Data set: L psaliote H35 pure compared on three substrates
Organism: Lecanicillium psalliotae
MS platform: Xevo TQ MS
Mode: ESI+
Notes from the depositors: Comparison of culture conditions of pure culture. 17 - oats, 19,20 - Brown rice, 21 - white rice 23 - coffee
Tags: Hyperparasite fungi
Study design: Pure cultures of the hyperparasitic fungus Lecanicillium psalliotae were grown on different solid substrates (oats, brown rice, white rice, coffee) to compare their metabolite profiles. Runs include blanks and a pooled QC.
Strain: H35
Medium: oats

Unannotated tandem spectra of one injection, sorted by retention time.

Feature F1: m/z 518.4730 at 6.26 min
# m/z, Intensity
94.0655, 45
247.2421, 143
248.2467, 37
262.2523, 1000
263.2556, 165
264.2651, 145
272.2549, 64
280.2632, 135
358.3055, 35
433.2890, 85
434.2949, 33
444.2854, 35
477.2521, 39
477.2973, 293
477.3340, 318
478.2996, 84
478.3396, 87
479.2703, 156
479.2993, 146
479.3201, 216
479.3780, 47
480.3138, 82
480.3450, 36
481.2859, 72
481.3513, 39
486.3052, 31

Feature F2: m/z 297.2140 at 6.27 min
# m/z, Intensity
107.0882, 213
157.1029, 768
174.1361, 122
175.1503, 138
190.1682, 150
195.1163, 125
199.1509, 142
207.1092, 122
211.1462, 181
213.1546, 233
213.1669, 375
227.1741, 444
228.1831, 191
237.1606, 123
241.1983, 225
249.1652, 711
250.1693, 142
251.1440, 177
254.2029, 135
256.2652, 327
257.2522, 131
257.2677, 180
259.0510, 218
267.1732, 1000
268.1793, 241
281.0530, 511
282.0567, 233
282.2263, 154

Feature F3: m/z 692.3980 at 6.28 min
# m/z, Intensity
184.0693, 12
270.0685, 7
276.1197, 7
281.1444, 5
316.1551, 5
317.1560, 6
318.1685, 6
566.3718, 6
650.4329, 13
690.5930, 8
692.3918, 1000

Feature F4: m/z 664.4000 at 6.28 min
# m/z, Intensity
270.0734, 818
271.0776, 131
664.3981, 1000

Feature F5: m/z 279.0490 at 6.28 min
# m/z, Intensity
109.0997, 92
131.0475, 121
157.0636, 179
171.0816, 105
183.0806, 257
201.0469, 1000
202.0493, 125
209.0961, 106
223.1131, 397
265.1606, 121

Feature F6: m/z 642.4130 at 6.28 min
# m/z, Intensity
248.0921, 1000
249.0959, 153
351.2509, 61
395.3305, 32
474.3766, 55
627.4618, 31
642.4085, 147

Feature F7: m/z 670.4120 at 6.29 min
# m/z, Intensity
89.0614, 16
133.0887, 40
185.1273, 21
232.0608, 32
235.1486, 15
248.0873, 24
248.1031, 16
263.1655, 23
404.2586, 29
510.3779, 15
591.3688, 21
595.4334, 16
603.3463, 96
604.3461, 23
605.3305, 17
605.3572, 16
608.3632, 20
611.4305, 16
613.4479, 38
620.3751, 18
638.3670, 16
638.3985, 23
652.4030, 90
653.4061, 62
654.3525, 15
655.4477, 19
668.5208, 25
670.4138, 1000

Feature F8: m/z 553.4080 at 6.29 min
# m/z, Intensity
105.0690, 103
119.0843, 106
133.0670, 239
145.0643, 364
173.0907, 114
250.2530, 125
251.1440, 152
253.2005, 125
278.1541, 104
279.1742, 1000
280.1780, 147
280.2647, 536
283.2632, 375
298.2672, 215
298.2793, 256
311.2961, 889
327.2008, 214
377.3205, 108
476.3464, 112
511.3085, 179
511.3389, 196
512.3488, 236
513.3024, 126
513.3231, 240
534.3813, 112
535.4183, 550
536.3133, 105
536.4203, 234

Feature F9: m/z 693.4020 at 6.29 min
# m/z, Intensity
162.0900, 432
176.1404, 423
272.1788, 700
273.0724, 397
316.1444, 400
316.1595, 610
318.1628, 894
335.0363, 450
338.1557, 420
396.1078, 406
402.7959, 410
482.3415, 388
497.3351, 529
502.3308, 578
591.1456, 397
593.5695, 459
604.3154, 485
652.4534, 470
653.4128, 388
676.3844, 442
677.3813, 415
677.5638, 428
691.5950, 1000

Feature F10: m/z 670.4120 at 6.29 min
# m/z, Intensity
89.0624, 31
133.0877, 40
223.0596, 31
232.0609, 70
233.0675, 27
260.1709, 37
296.0626, 97
315.1943, 38
337.2341, 34
393.2173, 34
395.2403, 30
398.3000, 30
402.1298, 26
414.2372, 34
459.2767, 38
546.3242, 27
585.3650, 26
603.3452, 90
604.3448, 33
613.4509, 64
620.3705, 29
638.3674, 28
652.3925, 125
668.5253, 29
668.6589, 39
670.4081, 1000

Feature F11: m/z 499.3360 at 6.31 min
# m/z, Intensity
88.0249, 31
142.0869, 58
159.0603, 35
184.0917, 56
236.1492, 1000
237.1521, 67
261.1260, 345
262.2541, 120
402.3335, 87
422.3992, 83
460.3577, 30
461.2639, 54
461.3034, 394
462.3580, 34
480.3675, 824
481.3702, 334
482.3780, 140
483.3848, 31

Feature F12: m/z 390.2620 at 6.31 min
# m/z, Intensity
171.0788, 564
173.0952, 224
183.1162, 255
197.1266, 295
197.1371, 260
209.1335, 327
211.1486, 940
213.1660, 268
223.1481, 315
235.1452, 332
249.1638, 508
251.1829, 241
253.1582, 222
265.1576, 1000
266.1630, 606
267.1748, 724
268.1834, 455
269.1917, 258
307.2077, 385
309.2210, 242
310.2756, 243
321.2247, 317
323.2380, 253
373.2882, 732
374.2954, 258
375.2964, 380
375.3109, 232
377.2841, 269

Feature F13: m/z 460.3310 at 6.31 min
# m/z, Intensity
205.1627, 137
207.0228, 145
227.1334, 141
289.1260, 124
293.1640, 153
337.2189, 164
337.2717, 203
351.0466, 226
363.1663, 128
400.9852, 136
401.9774, 123
403.2403, 479
403.2616, 142
404.2529, 163
416.2901, 152
419.2726, 133
419.2912, 160
420.3513, 173
421.2985, 124
431.3309, 122
441.3087, 418
442.3481, 1000
443.3181, 187
443.3528, 321
443.3871, 164
444.3538, 150
445.2965, 195
446.2724, 132

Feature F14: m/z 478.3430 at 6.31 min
# m/z, Intensity
138.0943, 172
182.1180, 103
183.1161, 211
200.1283, 173
207.1209, 163
221.1353, 125
275.1707, 130
275.1862, 141
309.2556, 352
319.1702, 1000
320.1562, 113
320.1737, 145
321.1832, 139
401.3236, 626
402.3200, 325
403.3223, 121
427.3004, 261
432.3683, 153
445.3102, 517
446.3119, 287
447.3165, 146
460.3588, 128
461.3611, 265
461.3821, 131
462.3330, 115
462.3603, 131
463.3112, 223
463.3412, 215

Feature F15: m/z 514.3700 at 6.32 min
# m/z, Intensity
315.1683, 61
323.2093, 38
372.3241, 64
390.0874, 44
405.2705, 44
432.3637, 103
439.3049, 49
443.3477, 58
460.3577, 1000
460.4363, 39
461.3622, 383
462.3510, 91
462.3737, 81
473.3260, 44
475.3420, 63
476.3340, 48
476.3753, 38
477.2883, 62
477.3380, 102
477.3719, 79
478.3711, 435
479.3692, 161
480.3733, 73
481.3388, 43
496.3254, 50
496.3824, 105
497.3748, 62
499.1916, 60

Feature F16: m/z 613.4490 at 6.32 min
# m/z, Intensity
145.1050, 8
177.1143, 11
250.1696, 12
251.1807, 9
261.2161, 8
278.1597, 13
279.1713, 8
309.1778, 7
317.2093, 11
318.2171, 14
319.2250, 161
320.2300, 20
321.2346, 17
335.2170, 15
337.2429, 12
411.1569, 13
572.5245, 42
573.5221, 27
575.4084, 32
581.3958, 11
585.4847, 10
594.4591, 11
595.4288, 71
596.4355, 35
597.3885, 9
597.4454, 34
598.4537, 12
613.4456, 1000

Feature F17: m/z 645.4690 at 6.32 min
# m/z, Intensity
81.0722, 12
218.0778, 15
252.0558, 13
253.0588, 7
271.0443, 10
325.0569, 7
337.2198, 8
337.2407, 13
351.2471, 168
352.2453, 21
352.2595, 26
353.2402, 14
367.2475, 78
368.2529, 13
375.2974, 8
375.3088, 17
459.2775, 7
605.3283, 11
613.4241, 8
613.4479, 13
614.4184, 13
627.4559, 32
629.3584, 13
629.4538, 11
629.4754, 10
630.4628, 10
643.4528, 12
645.4692, 1000

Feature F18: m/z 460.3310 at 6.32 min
# m/z, Intensity
163.0672, 535
167.0875, 444
169.0471, 264
182.1165, 528
205.1674, 603
248.1806, 318
263.1948, 260
287.1234, 264
315.2584, 314
337.2750, 325
339.2118, 260
352.9804, 361
355.2295, 763
375.3101, 257
389.1568, 311
392.0293, 282
402.9769, 252
403.2334, 1000
406.0840, 278
419.3521, 274
421.1951, 289
428.3231, 303
433.3066, 484
442.0959, 321
442.3269, 289
443.3477, 785
444.3145, 272
445.3939, 379

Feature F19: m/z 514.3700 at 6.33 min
# m/z, Intensity
262.2542, 158
280.2979, 135
372.3287, 240
414.7981, 153
445.2662, 156
446.3462, 135
449.2996, 151
460.3368, 407
460.3568, 1000
461.3668, 811
462.3659, 183
473.2993, 143
474.3177, 221
475.2809, 185
475.3159, 165
475.3362, 179
476.2795, 240
476.3529, 568
476.4105, 145
477.2785, 206
477.2999, 202
478.3732, 674
479.3611, 218
483.3056, 161
485.3313, 164
495.3429, 167
496.3617, 226
498.3564, 356

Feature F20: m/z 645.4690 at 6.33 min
# m/z, Intensity
133.0721, 7
222.0478, 7
239.1852, 7
252.0531, 7
253.0519, 10
268.1758, 14
317.2149, 7
337.2340, 31
339.2744, 17
349.2351, 9
351.2498, 168
352.2542, 19
367.2474, 85
568.3152, 7
605.3938, 8
612.4158, 8
613.4462, 20
614.3351, 7
614.4440, 7
615.4317, 10
616.4151, 7
627.3698, 9
627.4527, 37
628.4573, 6
629.4744, 10
630.3972, 15
643.4503, 32
645.4673, 1000

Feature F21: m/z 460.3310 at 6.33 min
# m/z, Intensity
164.0746, 144
205.1697, 174
237.0965, 70
299.1862, 76
331.1745, 75
335.0043, 93
337.1699, 93
355.2227, 818
356.2193, 89
363.3207, 90
365.1916, 78
402.3406, 113
403.2392, 1000
404.2374, 283
405.2428, 75
414.3848, 71
417.0311, 74
417.2108, 62
417.3063, 64
419.1067, 82
419.2528, 134
419.2795, 67
427.3186, 141
441.3287, 77
442.3601, 67
443.3209, 70
443.3508, 105
445.2564, 106

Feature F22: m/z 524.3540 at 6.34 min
# m/z, Intensity
114.0542, 114
133.0880, 265
161.1341, 109
177.1136, 113
243.1187, 107
243.2128, 99
251.1795, 145
258.2343, 247
261.1280, 229
266.2852, 109
267.1753, 109
267.2933, 115
269.1907, 279
287.1981, 536
287.2097, 168
288.2033, 187
313.2538, 129
327.1965, 179
341.2493, 165
393.3119, 607
394.3071, 105
394.3205, 160
395.3242, 164
411.3260, 934
412.3280, 333
483.3072, 1000
484.3060, 161
485.3282, 150

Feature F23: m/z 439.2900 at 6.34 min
# m/z, Intensity
69.0699, 44
95.0848, 38
161.1363, 42
185.1309, 50
203.1046, 52
209.1298, 61
225.1281, 39
227.1427, 60
239.1456, 59
245.1302, 43
247.1482, 48
265.1593, 161
281.1542, 59
283.1671, 100
297.1847, 95
337.2167, 41
351.2679, 60
365.2784, 49
379.2985, 328
380.3026, 95
385.2287, 455
386.2353, 149
389.2840, 188
390.2853, 86
407.2940, 1000
408.2963, 302
421.3120, 164
422.3155, 111

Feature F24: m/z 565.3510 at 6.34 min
# m/z, Intensity
264.2641, 36
445.3094, 59
463.3146, 59
464.3116, 33
523.3000, 33
525.3203, 1000
526.3198, 371
527.3172, 38

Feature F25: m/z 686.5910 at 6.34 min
# m/z, Intensity
292.0794, 6
342.0182, 9
355.0695, 8
420.3282, 7
431.0846, 6
638.5681, 9
668.5682, 14
669.5878, 7
686.5867, 1000

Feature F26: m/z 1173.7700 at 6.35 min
# m/z, Intensity
531.2788, 1000
532.2717, 131
605.3728, 375
665.3800, 582
759.4103, 863
760.4128, 268
760.6180, 498
761.6107, 244
945.5149, 183
945.5594, 409
1113.6471, 224
1173.7784, 160

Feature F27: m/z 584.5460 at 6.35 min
# m/z, Intensity
89.0637, 30
133.0857, 40
264.2720, 98
265.2535, 38
282.2800, 175
283.2779, 53
300.2906, 280
301.2922, 83
318.2972, 67
418.2491, 111
474.3117, 1000
475.3183, 267
530.3760, 916
531.3814, 260
540.2518, 66
546.3544, 36
547.2612, 36
548.5415, 47
549.5352, 32
565.5383, 31
566.5510, 229
567.5582, 89

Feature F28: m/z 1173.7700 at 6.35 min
# m/z, Intensity
279.1803, 90
300.2849, 86
300.2985, 94
498.3853, 89
522.5139, 113
531.2739, 800
540.5369, 224
582.5541, 128
597.3110, 117
605.3712, 134
665.3779, 292
666.3755, 159
666.4006, 96
759.4119, 1000
760.4106, 292
760.4421, 110
760.6160, 696
761.1964, 85
761.4492, 96
761.6088, 252
762.6336, 117
945.5200, 84
945.5636, 222
946.5225, 107
989.5475, 90
1073.5747, 98
1113.6385, 102
1158.6885, 171

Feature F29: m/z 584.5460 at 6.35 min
# m/z, Intensity
264.2661, 70
265.2478, 52
282.2784, 220
283.2829, 73
300.2921, 243
301.2910, 79
318.2917, 53
318.3083, 38
418.2511, 79
474.3131, 1000
475.3183, 285
501.3653, 52
522.2389, 55
530.3769, 851
531.3793, 335
540.2585, 46
547.2449, 48
547.2799, 30
566.5501, 200
567.5518, 67

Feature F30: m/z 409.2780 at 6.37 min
# m/z, Intensity
81.0711, 40
83.0844, 50
109.0653, 37
131.0859, 36
147.1180, 45
161.1319, 38
173.0972, 150
189.0907, 135
191.1056, 99
211.1137, 37
213.1293, 44
265.1567, 53
267.1743, 1000
268.1757, 228
269.1877, 52
283.1688, 173
284.1757, 97
285.1841, 268
286.1864, 55
307.2078, 49
321.2219, 79
322.2229, 37
325.2126, 40
339.2302, 73
381.2817, 44
381.3170, 65
391.3019, 397
392.3012, 148

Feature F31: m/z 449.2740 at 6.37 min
# m/z, Intensity
83.0850, 41
182.0927, 35
285.1839, 89
381.2785, 66
407.2922, 48
409.3098, 707
410.3165, 263
411.3188, 51
411.3618, 1000
412.3689, 46

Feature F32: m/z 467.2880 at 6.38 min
# m/z, Intensity
161.1289, 88
226.1642, 92
252.1522, 82
255.1393, 84
281.1882, 78
283.1703, 127
299.1971, 81
379.3005, 638
380.2960, 149
380.3151, 106
407.2960, 179
408.3000, 107
410.3026, 104
425.2917, 91
425.3077, 313
427.3254, 289
428.3878, 308
429.2747, 1000
429.3374, 75
429.3790, 155
430.2684, 92
430.2920, 94
432.2874, 85
436.2884, 145
437.2878, 148
437.3308, 89
449.3158, 116
452.3553, 98

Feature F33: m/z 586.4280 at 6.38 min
# m/z, Intensity
418.2510, 62
474.3143, 1000
475.3176, 303
476.3214, 51
501.3605, 43
501.3795, 60
502.3710, 45
530.3755, 833
531.3793, 324
532.3799, 63

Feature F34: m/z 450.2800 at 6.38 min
# m/z, Intensity
83.0858, 42
189.0890, 35
265.1558, 32
285.1807, 54
407.2953, 48
409.3102, 533
410.3172, 181
411.3211, 95
411.3622, 1000
412.3643, 281
435.2793, 33

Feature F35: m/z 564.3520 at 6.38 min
# m/z, Intensity
262.2522, 279
263.2580, 90
266.2850, 125
282.2765, 50
284.2883, 101
302.0750, 54
372.3179, 60
372.3329, 90
441.8009, 150
442.8000, 58
445.3112, 296
446.2977, 71
446.3149, 61
463.3177, 1000
464.3220, 215
475.0011, 78
476.9967, 55
522.3255, 197
523.2958, 54
523.3365, 698
524.3250, 66
524.3535, 126
525.3365, 221
525.3810, 55
546.4890, 48
546.5291, 61
548.5401, 79
549.5324, 114

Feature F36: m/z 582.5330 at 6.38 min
# m/z, Intensity
89.0614, 49
133.0826, 72
189.1297, 42
242.1543, 45
256.1718, 62
264.2650, 98
265.2477, 45
270.2788, 85
282.2785, 818
283.2805, 180
300.2889, 1000
301.2807, 60
301.2949, 166
302.3004, 52
318.2942, 122
371.2180, 65
474.3082, 654
501.3678, 287
502.3665, 48
530.3722, 827
540.3066, 52
543.3578, 49
564.5330, 127
565.5438, 75
566.5111, 62
566.5455, 75

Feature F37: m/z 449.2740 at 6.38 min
# m/z, Intensity
83.0862, 64
109.0660, 34
139.0826, 47
147.1091, 34
165.0914, 107
181.0840, 32
203.1062, 40
209.1304, 32
283.1703, 46
285.1836, 46
313.2438, 39
317.2214, 55
327.2715, 37
342.0121, 40
342.2282, 33
343.0143, 62
391.3019, 174
392.3045, 115
393.3012, 31
407.2973, 60
408.3048, 41
409.3080, 684
410.3111, 187
411.2062, 40
411.3141, 57
411.3631, 1000
433.2958, 35

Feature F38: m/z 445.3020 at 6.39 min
# m/z, Intensity
69.0710, 130
111.1168, 127
135.0823, 115
139.0750, 161
149.0607, 78
151.0742, 120
155.0097, 92
165.0871, 459
165.0968, 298
169.0885, 136
179.1070, 116
181.0846, 426
191.1090, 145
205.1231, 90
207.0315, 156
211.1431, 95
285.1761, 104
324.9867, 93
326.9990, 94
339.2319, 115
341.0166, 1000
342.0222, 351
343.0191, 86
381.3137, 136
404.9933, 98
412.3633, 79
429.3739, 828
430.3690, 351

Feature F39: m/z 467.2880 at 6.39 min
# m/z, Intensity
89.0560, 61
137.0944, 60
149.1258, 85
155.0705, 68
197.1325, 88
327.2247, 78
343.1867, 113
379.2965, 309
381.3194, 108
401.2657, 60
404.2682, 82
405.2795, 182
407.2846, 71
409.3113, 93
419.2937, 60
425.3073, 278
426.3214, 126
427.3184, 68
428.3669, 108
428.3873, 218
428.4019, 78
429.2346, 59
429.2778, 1000
436.2808, 284
437.3051, 370
438.3091, 88
451.3158, 100
452.3495, 902

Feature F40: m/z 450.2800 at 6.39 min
# m/z, Intensity
83.0459, 33
83.0851, 34
97.1006, 36
131.0894, 33
250.1390, 35
265.1590, 37
327.2590, 33
327.2774, 32
333.2672, 33
339.2273, 50
340.2362, 70
341.2458, 43
343.0108, 35
391.2961, 176
392.3008, 49
409.2768, 32
409.3109, 335
410.3120, 150
411.3618, 1000
412.3652, 254
431.3613, 44
432.3425, 42

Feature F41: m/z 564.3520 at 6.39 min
# m/z, Intensity
138.0174, 137
262.2549, 398
263.2650, 129
267.2861, 110
309.0840, 147
372.3289, 131
412.9761, 78
441.7978, 415
442.7967, 133
445.3043, 234
460.9533, 118
462.2997, 102
463.2870, 154
463.3155, 298
463.3377, 123
464.3270, 198
522.3295, 257
523.3403, 1000
524.3077, 127
524.3417, 418
525.3159, 278
525.3442, 187
525.3631, 246
526.3351, 86
526.3678, 146
548.5396, 102
550.0208, 109
564.3539, 561

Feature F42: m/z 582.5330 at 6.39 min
# m/z, Intensity
264.2737, 99
270.2859, 78
280.2649, 86
282.2793, 573
283.2870, 61
300.2902, 1000
301.2917, 152
302.2955, 50
318.3078, 82
411.1912, 52
418.2527, 47
474.3124, 384
501.3719, 71
530.3751, 707
540.3364, 95
541.3121, 47
541.3502, 181
543.3210, 60
564.5226, 79
564.5457, 94
565.5203, 47
565.5391, 129
567.3729, 52
567.5598, 58
582.5409, 365

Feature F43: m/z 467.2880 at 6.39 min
# m/z, Intensity
173.0943, 57
179.1428, 55
236.1123, 56
263.1413, 78
281.1500, 108
299.2355, 56
327.2283, 183
337.2754, 54
337.3008, 82
343.1856, 159
363.2996, 62
367.2570, 76
377.2831, 92
379.2645, 60
405.2780, 323
406.2731, 85
406.2965, 55
421.2726, 88
425.2938, 59
426.3148, 55
429.2773, 561
436.2974, 81
437.3066, 804
438.3100, 288
450.3072, 61
452.2837, 55
452.3522, 1000
453.3488, 61

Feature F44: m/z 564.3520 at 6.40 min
# m/z, Intensity
262.2548, 663
263.2563, 311
266.2838, 164
372.3357, 143
441.8006, 1000
442.8024, 414
445.3038, 637
462.2905, 238
463.2716, 364
463.3217, 436
464.3209, 208
507.3044, 212
522.3087, 209
522.3400, 367
523.2958, 242
523.3237, 569
523.3460, 563
523.3802, 198
524.3033, 168
524.3497, 187
525.3220, 658
525.3552, 980
525.3932, 141
526.3121, 166
526.3410, 315
526.3704, 164
548.5403, 155
564.3545, 538

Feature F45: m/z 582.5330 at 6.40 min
# m/z, Intensity
264.2669, 90
265.2435, 67
282.2780, 684
283.2659, 71
283.2843, 112
300.2762, 279
300.2901, 1000
301.2902, 171
318.2982, 116
446.3104, 52
474.3097, 281
523.3135, 50
530.3465, 71
530.3785, 435
541.3505, 155
542.3498, 109
543.3185, 50
543.3480, 52
543.3720, 55
544.3269, 101
548.5419, 73
564.5319, 109
565.5474, 51
566.5482, 188
567.5520, 85

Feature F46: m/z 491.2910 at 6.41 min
# m/z, Intensity
431.2946, 68
449.3027, 1000
450.3042, 385
451.3078, 82
451.3354, 47
452.3610, 63
453.2975, 117

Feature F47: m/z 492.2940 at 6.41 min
# m/z, Intensity
450.3037, 1000
451.3135, 368
451.3434, 114
452.3603, 139
453.2989, 576

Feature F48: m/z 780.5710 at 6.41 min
# m/z, Intensity
146.9826, 66
184.0733, 181
575.5043, 172
576.5088, 68
597.4849, 1000
598.4891, 368
599.4935, 68
721.4780, 837
722.4796, 377
723.4834, 89

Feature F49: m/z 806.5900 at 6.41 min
# m/z, Intensity
146.9812, 39
601.5180, 151
602.5214, 58
623.5018, 1000
624.5026, 343
625.5093, 81
747.4930, 694
748.4973, 319
749.5001, 61

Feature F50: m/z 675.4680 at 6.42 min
# m/z, Intensity
246.2212, 7
267.1741, 6
300.1496, 8
301.0971, 5
301.1326, 10
323.2735, 8
339.2462, 57
340.2476, 5
340.2616, 6
381.2478, 14
381.2674, 9
397.2601, 10
565.3393, 7
566.2329, 6
590.3685, 10
591.3846, 7
612.4380, 7
615.4597, 90
616.4594, 23
634.3464, 31
635.3426, 7
636.4119, 6
640.5295, 6
643.3424, 7
658.4803, 10
659.4647, 6
659.4958, 10
675.4669, 1000

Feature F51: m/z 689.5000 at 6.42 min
# m/z, Intensity
337.2323, 14
339.2528, 6
353.2269, 31
395.2883, 5
409.2431, 8
659.3981, 6
689.4956, 1000
